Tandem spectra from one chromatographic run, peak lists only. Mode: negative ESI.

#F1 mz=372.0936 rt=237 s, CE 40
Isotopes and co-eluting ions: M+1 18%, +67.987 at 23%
MZ | Abund
56.056 | 273
59.014 | 282
122.025 | 574
238.946 | 327
248.768 | 319
249.066 | 999
300.998 | 400
372.099 | 738

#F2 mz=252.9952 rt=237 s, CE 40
MZ | Abund
60.966 | 463
86.876 | 529
119.011 | 533
138.074 | 442
142.100 | 446
163.002 | 999
164.846 | 456
206.993 | 674
252.996 | 530

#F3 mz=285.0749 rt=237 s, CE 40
MZ | Abund
62.377 | 153
63.483 | 114
81.175 | 133
122.037 | 141
146.825 | 125
217.384 | 999

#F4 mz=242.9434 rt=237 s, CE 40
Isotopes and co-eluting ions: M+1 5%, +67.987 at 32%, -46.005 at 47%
MZ | Abund
54.980 | 31
118.958 | 42
118.967 | 155
146.960 | 782
174.955 | 999
220.922 | 147

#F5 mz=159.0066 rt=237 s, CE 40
MZ | Abund
68.994 | 51
70.998 | 46
86.993 | 112
92.995 | 35
99.008 | 35
102.988 | 337
114.988 | 97
129.018 | 46
130.983 | 999

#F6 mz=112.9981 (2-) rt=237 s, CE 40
MZ | Abund
50.296 | 143
51.322 | 116
146.221 | 144
217.610 | 999

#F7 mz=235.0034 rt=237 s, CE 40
MZ | Abund
111.020 | 824
130.995 | 917
166.924 | 728
170.990 | 585
235.006 | 999

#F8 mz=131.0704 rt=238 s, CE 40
MZ | Abund
62.454 | 999
66.313 | 395
76.227 | 370
90.536 | 395

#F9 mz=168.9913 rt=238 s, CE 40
MZ | Abund
87.875 | 182
97.029 | 628
112.956 | 400
120.991 | 296
124.960 | 417
125.025 | 541
125.061 | 312
137.970 | 161
140.951 | 355
148.986 | 247
168.991 | 999

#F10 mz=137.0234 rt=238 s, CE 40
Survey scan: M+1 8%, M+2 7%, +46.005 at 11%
MZ | Abund
51.248 | 799
62.379 | 999
71.658 | 779

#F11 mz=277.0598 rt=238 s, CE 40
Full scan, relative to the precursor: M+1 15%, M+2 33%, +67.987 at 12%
MZ | Abund
62.392 | 164
63.363 | 89
95.262 | 98
133.736 | 101
159.235 | 105
182.448 | 120
215.892 | 999
249.027 | 121
269.661 | 115

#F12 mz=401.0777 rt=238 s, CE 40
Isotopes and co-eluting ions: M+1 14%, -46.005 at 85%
MZ | Abund
76.925 | 119
135.032 | 296
215.056 | 560
215.082 | 999
249.122 | 145
301.000 | 499
333.678 | 140
353.021 | 145
401.083 | 164

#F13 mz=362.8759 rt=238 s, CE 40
MZ | Abund
82.954 | 592
99.925 | 605
158.941 | 823
215.046 | 999
215.100 | 838
300.999 | 796

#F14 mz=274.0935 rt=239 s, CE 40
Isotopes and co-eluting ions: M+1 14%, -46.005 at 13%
MZ | Abund
106.981 | 114
146.082 | 122
184.029 | 112
204.769 | 103
212.095 | 196
216.105 | 999
274.097 | 187

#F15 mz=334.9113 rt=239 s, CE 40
MZ | Abund
135.031 | 971
170.941 | 373
195.903 | 339
198.938 | 468
216.201 | 307
247.850 | 280
267.077 | 999
300.979 | 803

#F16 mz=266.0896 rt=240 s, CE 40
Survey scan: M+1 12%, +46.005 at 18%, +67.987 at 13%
MZ | Abund
107.036 | 59
130.089 | 58
133.014 | 284
133.149 | 53
150.041 | 991
176.059 | 103
215.798 | 498
219.848 | 172
219.985 | 114
266.090 | 999

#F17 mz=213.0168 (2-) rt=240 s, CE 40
MZ | Abund
63.969 | 96
87.008 | 238
111.019 | 999
114.056 | 190
150.916 | 115
151.052 | 325
218.570 | 587
276.233 | 91
296.689 | 103
300.984 | 110
309.861 | 94

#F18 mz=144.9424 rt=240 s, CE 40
MZ | Abund
51.315 | 999
59.211 | 830
71.755 | 867
84.554 | 977
107.938 | 990

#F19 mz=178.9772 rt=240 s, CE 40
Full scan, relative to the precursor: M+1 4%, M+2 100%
MZ | Abund
59.013 | 69
71.013 | 44
89.023 | 50
90.997 | 409
92.995 | 51
122.958 | 35
134.987 | 999
150.953 | 94
178.977 | 356

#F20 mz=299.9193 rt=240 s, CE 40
MZ | Abund
112.144 | 702
125.911 | 688
216.038 | 999
216.060 | 753
231.933 | 929

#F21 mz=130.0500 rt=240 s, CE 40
MZ | Abund
62.339 | 999
77.220 | 943
115.538 | 985

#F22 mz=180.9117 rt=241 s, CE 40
MZ | Abund
59.013 | 119
68.995 | 39
71.013 | 121
73.029 | 40
85.029 | 37
89.023 | 160
92.919 | 222
92.993 | 474
101.023 | 150
112.984 | 301
136.909 | 154
136.983 | 999
151.005 | 47
152.919 | 55
163.063 | 43
166.029 | 96

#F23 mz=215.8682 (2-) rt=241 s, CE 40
MZ | Abund
54.514 | 257
62.411 | 488
73.054 | 261
76.196 | 274
125.679 | 275
125.873 | 999
144.030 | 355
157.864 | 808
198.096 | 239
278.142 | 260
283.677 | 242
300.994 | 948
363.513 | 259

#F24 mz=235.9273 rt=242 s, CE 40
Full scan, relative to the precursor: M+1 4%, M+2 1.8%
MZ | Abund
103.920 | 999
119.897 | 589
132.991 | 684
134.915 | 716
152.997 | 902

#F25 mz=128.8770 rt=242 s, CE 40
MZ | Abund
57.228 | 999
58.956 | 980
69.849 | 967
70.257 | 952

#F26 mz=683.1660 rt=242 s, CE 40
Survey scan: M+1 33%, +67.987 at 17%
MZ | Abund
53.641 | 298
62.334 | 356
62.481 | 258
69.148 | 257
90.341 | 269
175.229 | 324
221.582 | 999
221.604 | 330
301.001 | 534
344.468 | 304
473.634 | 321
479.607 | 343

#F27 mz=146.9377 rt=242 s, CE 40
MZ | Abund
62.373 | 999
87.554 | 856
94.808 | 783
109.495 | 860
120.128 | 923

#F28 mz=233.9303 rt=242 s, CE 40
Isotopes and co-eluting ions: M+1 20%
MZ | Abund
66.914 | 543
100.898 | 682
101.924 | 999
134.047 | 812
215.265 | 905

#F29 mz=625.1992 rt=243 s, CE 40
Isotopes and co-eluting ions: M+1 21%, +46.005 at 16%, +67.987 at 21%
MZ | Abund
301.002 | 999
533.605 | 614
537.608 | 593
617.208 | 589

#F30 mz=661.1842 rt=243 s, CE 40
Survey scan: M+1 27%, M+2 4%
MZ | Abund
71.013 | 373
75.008 | 377
169.082 | 326
179.063 | 344
300.987 | 999
460.380 | 350
488.295 | 362
530.784 | 381
537.759 | 333

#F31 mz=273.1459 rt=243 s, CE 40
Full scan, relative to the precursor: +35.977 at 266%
MZ | Abund
57.408 | 259
66.819 | 275
81.143 | 336
155.423 | 324
187.369 | 338
206.499 | 291
216.593 | 264
216.643 | 279
221.559 | 283
221.580 | 999
248.363 | 280
252.615 | 300

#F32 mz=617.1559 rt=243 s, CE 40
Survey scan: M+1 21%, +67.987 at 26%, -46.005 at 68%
MZ | Abund
108.948 | 384
173.876 | 423
300.990 | 999
580.951 | 493

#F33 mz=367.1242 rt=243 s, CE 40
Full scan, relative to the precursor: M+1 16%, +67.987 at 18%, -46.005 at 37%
MZ | Abund
91.123 | 406
150.044 | 475
214.898 | 383
214.938 | 426
215.002 | 639
215.036 | 352
331.279 | 386
357.850 | 443
367.127 | 999

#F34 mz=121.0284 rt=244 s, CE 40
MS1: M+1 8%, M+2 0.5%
MZ | Abund
57.245 | 57
62.349 | 86
82.191 | 54
107.004 | 62
117.098 | 77
118.571 | 57
121.028 | 999

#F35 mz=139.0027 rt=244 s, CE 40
MZ | Abund
52.582 | 729
62.387 | 999
66.980 | 814
117.377 | 908
118.187 | 881

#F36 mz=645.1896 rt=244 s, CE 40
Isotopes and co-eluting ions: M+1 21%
MZ | Abund
80.938 | 104
197.231 | 92
215.856 | 999
275.717 | 108
300.985 | 341
339.799 | 105
587.483 | 104

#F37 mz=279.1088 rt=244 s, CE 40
MZ | Abund
50.534 | 258
59.754 | 313
93.638 | 292
135.852 | 281
214.928 | 534
216.473 | 484
221.583 | 999

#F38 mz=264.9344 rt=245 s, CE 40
MZ | Abund
55.908 | 368
59.013 | 999
85.029 | 602
89.024 | 822
103.040 | 417
112.985 | 787
152.895 | 524
166.922 | 343
169.995 | 399
216.799 | 578

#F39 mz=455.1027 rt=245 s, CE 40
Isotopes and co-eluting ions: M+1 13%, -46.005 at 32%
MZ | Abund
68.995 | 422
85.068 | 340
112.985 | 999
300.972 | 621
301.011 | 660

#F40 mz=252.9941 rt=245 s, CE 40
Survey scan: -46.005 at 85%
MZ | Abund
199.976 | 999
206.992 | 959
217.079 | 725
217.125 | 871

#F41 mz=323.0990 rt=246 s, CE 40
MZ | Abund
78.958 | 999
87.121 | 656
246.981 | 704
300.970 | 808
323.100 | 900

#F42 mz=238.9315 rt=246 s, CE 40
MZ | Abund
102.957 | 750
192.886 | 329
210.898 | 999
219.209 | 954
219.235 | 495

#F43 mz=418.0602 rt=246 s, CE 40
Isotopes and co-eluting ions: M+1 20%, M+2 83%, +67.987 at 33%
MZ | Abund
147.909 | 121
150.042 | 250
211.010 | 126
216.807 | 999
282.088 | 172
300.998 | 281

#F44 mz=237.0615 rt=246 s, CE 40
MZ | Abund
54.924 | 749
59.018 | 812
85.029 | 984
91.019 | 999
102.082 | 855
165.153 | 935

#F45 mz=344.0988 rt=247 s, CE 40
MZ | Abund
92.023 | 404
164.036 | 521
300.990 | 916
344.103 | 999

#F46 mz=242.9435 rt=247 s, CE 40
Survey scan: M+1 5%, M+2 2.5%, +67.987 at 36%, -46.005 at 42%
MZ | Abund
56.025 | 34
110.024 | 35
118.965 | 165
146.960 | 830
174.930 | 44
174.956 | 999
215.844 | 323

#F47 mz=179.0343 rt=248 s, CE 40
MZ | Abund
59.013 | 53
71.013 | 47
89.024 | 36
90.997 | 374
92.995 | 31
122.959 | 37
134.987 | 999
150.953 | 89
179.034 | 62

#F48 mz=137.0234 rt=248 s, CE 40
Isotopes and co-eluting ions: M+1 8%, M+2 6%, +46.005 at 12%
MZ | Abund
51.859 | 391
52.232 | 362
53.098 | 439
62.401 | 999
77.959 | 406
112.676 | 506

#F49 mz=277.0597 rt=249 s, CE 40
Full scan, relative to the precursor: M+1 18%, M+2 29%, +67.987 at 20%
MZ | Abund
53.027 | 95
57.642 | 95
62.411 | 123
65.827 | 96
81.364 | 87
104.752 | 94
140.346 | 100
214.591 | 364
214.617 | 999
258.026 | 106

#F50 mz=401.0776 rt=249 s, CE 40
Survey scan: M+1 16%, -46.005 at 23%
MZ | Abund
55.046 | 223
71.013 | 294
102.985 | 304
114.986 | 289
135.032 | 999
300.983 | 293
401.083 | 275

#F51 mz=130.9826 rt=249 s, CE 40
MZ | Abund
65.767 | 790
102.117 | 725
122.498 | 999

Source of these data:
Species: Triticum aestivum
Mass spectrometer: Thermo Q Exactive HF-X Orbitrap
Strain: Zhoumai 22
Method: negative polarity, C18
Extract: 80% methanol
Material: grain
Sample: cultivar: ZM22; chromatography: Reversed phase; Thermo Hypersil GOLD C18 (100 x 2.1mm, 1.9um)
Data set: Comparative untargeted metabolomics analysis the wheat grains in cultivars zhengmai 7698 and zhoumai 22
